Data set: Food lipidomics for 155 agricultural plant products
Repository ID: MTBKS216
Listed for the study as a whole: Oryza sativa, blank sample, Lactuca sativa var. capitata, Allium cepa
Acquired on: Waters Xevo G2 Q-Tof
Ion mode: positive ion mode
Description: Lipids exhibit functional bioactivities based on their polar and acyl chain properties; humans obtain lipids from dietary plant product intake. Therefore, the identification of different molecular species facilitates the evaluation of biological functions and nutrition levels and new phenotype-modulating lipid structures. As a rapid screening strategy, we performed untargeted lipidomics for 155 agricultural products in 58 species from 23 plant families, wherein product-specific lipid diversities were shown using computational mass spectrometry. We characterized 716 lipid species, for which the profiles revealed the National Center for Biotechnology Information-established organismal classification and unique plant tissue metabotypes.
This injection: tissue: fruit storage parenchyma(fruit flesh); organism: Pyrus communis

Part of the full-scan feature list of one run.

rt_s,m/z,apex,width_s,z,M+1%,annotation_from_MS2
357,397.379,1.5e3,6,-,-,
357,391.282,1.3e3,6,-,-,
358,856.700,2.8e4,5,1,59,C53H94NO7+
358,862.661,1.7e3,6,-,-,
359,1072.807,2.4e3,4,-,-,
359,828.633,9.6e2,2,-,-,
360,898.741,1.3e3,4,-,-,
361,912.722,8.5e2,4,1,28,
361,1072.799,2.3e3,5,-,-,
362,170.128,1.0e3,15,-,-,
362,828.647,4.5e3,4,1,46,
362,698.254,1.0e3,3,-,-,
363,782.572,1.0e3,3,-,-,
364,188.958,9.2e2,7,-,-,
365,391.286,1.2e3,9,1,33,
365,147.932,1.2e3,9,-,-,
366,668.651,1.3e3,5,-,-,
367,698.669,8.6e2,3,1,43,
368,871.571,1.1e4,6,1,63,
370,832.703,2.7e3,4,1,71,
372,873.578,1.1e3,3,-,-,
373,1048.801,4.8e3,5,1,70,
373,391.281,1.2e3,3,-,-,
374,149.931,1.2e3,7,-,-,
375,1054.763,1.2e3,4,-,-,
375,188.958,9.7e2,6,-,-,
376,870.695,1.0e3,4,-,-,
376,1075.827,1.0e3,5,-,-,
376,860.726,9.5e2,3,-,-,
376,858.715,4.2e3,5,-,-,
376,863.669,1.1e3,5,1,60,
377,859.717,2.3e3,5,-,-,
377,1074.815,1.7e3,4,-,-,
377,1075.787,9.4e2,2,-,-,
377,149.024,8.9e2,7,-,-,
378,391.287,1.2e3,3,-,-,
378,842.665,1.2e3,6,1,64,
378,570.521,1.4e3,2,-,-,
379,1074.826,1.3e3,2,-,-,
379,391.282,1.3e3,4,-,-,
380,169.134,9.0e2,4,-,-,
380,170.129,1.3e3,22,-,-,
381,871.574,1.3e3,4,-,-,
384,870.690,9.3e2,5,-,-,
384,1024.802,1.7e3,4,-,-,
384,832.235,8.9e2,4,1,61,
385,1025.796,1.2e3,3,1,43,
387,188.958,8.9e2,6,-,-,
388,391.288,1.4e3,2,1,31,
389,871.566,1.1e3,1,-,-,
390,1050.819,3.0e3,5,-,-,
390,391.285,1.5e3,16,-,-,
391,1051.815,1.6e3,4,1,35,
391,750.619,9.0e2,3,-,-,
392,773.273,1.1e3,2,-,-,
392,1055.748,9.8e2,3,-,-,
393,749.613,1.0e3,4,-,-,
394,149.932,1.0e3,17,-,-,
395,147.932,9.6e2,15,-,-,
396,149.024,8.6e2,5,-,-,
401,147.931,1.0e3,8,-,-,
401,188.958,1.0e3,12,-,-,
401,1026.821,1.4e3,3,-,-,
402,170.129,1.1e3,3,-,-,
403,169.131,9.7e2,3,-,-,
406,714.512,8.6e2,2,-,-,
406,1052.841,8.6e2,3,1,66,
408,169.135,9.6e2,3,-,-,
411,169.132,9.4e2,2,-,-,
411,391.282,1.2e3,5,-,-,
413,149.931,9.7e2,12,-,-,
417,912.768,1.2e3,5,-,-,
421,170.131,1.1e3,7,-,-,
421,427.385,9.7e2,2,-,-,
422,391.281,1.3e3,5,-,-,
422,188.959,1.1e3,14,-,-,
424,147.933,9.7e2,29,-,-,
426,149.933,9.8e2,3,-,-,
426,190.959,9.8e2,21,-,-,
427,170.129,9.9e2,9,-,-,
429,149.024,9.0e2,2,-,-,
429,859.528,1.4e3,2,1,71,
429,857.533,1.0e3,3,-,-,
429,750.633,9.6e2,5,1,77,
429,768.670,1.2e3,2,-,-,
430,890.723,3.0e3,4,1,68,
431,391.285,1.5e3,1,-,-,
431,892.727,8.6e2,2,-,-,
432,391.292,1.4e3,2,-,-,
434,188.958,8.6e2,6,-,-,
439,170.131,1.3e3,3,-,-,
440,391.279,1.5e3,2,-,-,
440,688.662,9.4e2,3,-,-,
442,170.129,9.4e2,3,-,-,
443,391.286,1.4e3,11,-,-,
444,169.134,1.0e3,12,-,-,
445,920.322,9.0e2,4,-,-,
445,921.315,1.1e3,4,-,-,
446,391.284,1.3e3,7,-,-,
447,934.786,1.4e3,4,-,-,
447,933.768,1.2e3,4,-,-,
447,892.738,5.8e3,4,1,66,
447,170.131,1.0e3,6,-,-,
449,170.127,8.8e2,4,-,-,
451,188.959,8.7e2,6,-,-,
452,764.654,1.0e3,4,-,-,
453,190.957,1.0e3,3,-,-,
454,842.715,1.2e3,4,-,-,
454,843.745,1.1e3,2,-,-,
455,391.287,1.2e3,2,-,-,
455,170.130,9.8e2,5,-,-,
455,988.856,1.2e3,7,1,85,
457,868.738,4.0e3,6,1,53,
457,391.282,1.4e3,8,-,-,
458,910.769,1.1e3,5,-,-,
458,190.960,9.3e2,3,-,-,
462,964.806,1.7e3,6,1,97,
462,908.775,1.5e3,6,-,-,
462,894.756,6.1e4,5,1,66,
462,936.795,1.1e4,5,1,42,
462,935.784,8.3e3,5,-,-,
463,899.715,3.3e3,5,1,64,
463,922.792,2.6e3,6,1,81,
463,1010.845,1.9e3,4,1,75,
463,1024.853,1.4e3,4,-,-,
463,950.788,8.9e2,4,-,-,
464,909.779,1.3e3,7,-,-,
466,856.739,2.2e3,5,-,-,
466,391.283,1.3e3,10,-,-,
467,882.752,4.7e3,3,1,61,
467,924.774,1.3e3,4,-,-,
467,857.744,1.3e3,4,-,-,
467,921.767,1.2e3,2,-,-,
467,884.771,9.3e2,3,-,-,
467,149.023,8.6e2,5,-,-,
468,880.720,1.3e4,5,1,67,
468,922.758,4.0e3,5,1,64,
468,971.592,1.7e3,5,-,-,
468,969.597,1.6e3,4,-,-,
468,863.694,1.6e3,4,1,80,
468,924.792,1.3e3,8,-,-,
469,197.082,1.2e3,3,-,-,
469,908.757,1.1e3,5,1,69,
469,844.737,3.7e3,5,1,78,
470,922.778,3.2e3,2,-,-,
470,921.744,2.5e3,4,-,-,
471,706.649,5.5e3,4,1,61,
471,808.693,9.7e2,2,-,-,
472,766.650,9.6e3,4,1,62,
472,855.523,2.6e3,5,1,84,
472,768.703,1.1e3,9,-,-,
472,169.132,1.2e3,6,-,-,
472,913.792,1.1e3,1,-,-,
473,169.135,1.1e3,10,-,-,
473,170.131,1.1e3,34,-,-,
474,912.792,3.1e3,5,-,-,
474,913.808,1.5e3,6,-,-,
476,870.755,1.7e4,8,1,58,TG 52:5; C55H96O6 [M+NH4]+
477,917.691,2.2e3,8,1,76,
479,896.767,4.1e5,6,1,60,TG 54:6; C57H98O6 [M+NH4]+
479,938.805,2.6e4,8,1,46,
479,937.795,2.4e4,7,-,-,C59H105N2O6+
479,924.798,7.5e3,8,1,58,
479,901.724,6.0e3,8,1,65,
479,1012.856,5.4e3,6,1,62,
479,966.812,4.4e3,8,1,76,
479,910.786,3.5e3,8,1,87,
479,1026.870,2.9e3,7,1,53,
479,952.801,1.9e3,6,-,-,
479,188.957,9.6e2,10,-,-,
480,910.781,3.3e3,10,1,92,
480,980.822,9.1e2,7,-,-,
480,986.645,8.6e2,6,-,-,
481,970.807,1.5e3,8,1,50,
481,954.814,1.3e3,4,-,-,
482,858.757,2.8e3,6,1,82,
485,926.804,1.5e3,6,-,-,
485,169.136,9.1e2,2,-,-,
485,884.768,5.1e3,5,1,58,
486,391.284,1.1e3,5,-,-,
486,886.758,1.1e3,4,-,-,
486,938.783,1.1e3,2,-,-,
486,820.734,9.8e2,6,-,-,
487,782.723,1.0e3,15,1,55,
487,925.792,1.1e3,2,-,-,
488,897.761,1.7e3,2,-,-,
488,149.930,1.1e3,6,-,-,
488,147.933,9.8e2,4,-,-,
488,846.751,2.8e3,9,1,68,
489,682.647,7.0e3,4,-,-,
489,771.520,1.4e3,4,1,44,
489,409.383,1.1e3,6,1,32,
489,808.733,1.1e3,6,1,60,
489,897.787,1.0e3,2,-,-,
490,683.652,2.9e3,6,-,-,
490,149.934,1.1e3,14,-,-,
490,773.524,1.3e3,2,1,59,
491,708.664,2.7e3,4,-,-,
491,942.793,1.1e3,1,-,-,
493,877.726,4.9e3,4,1,63,
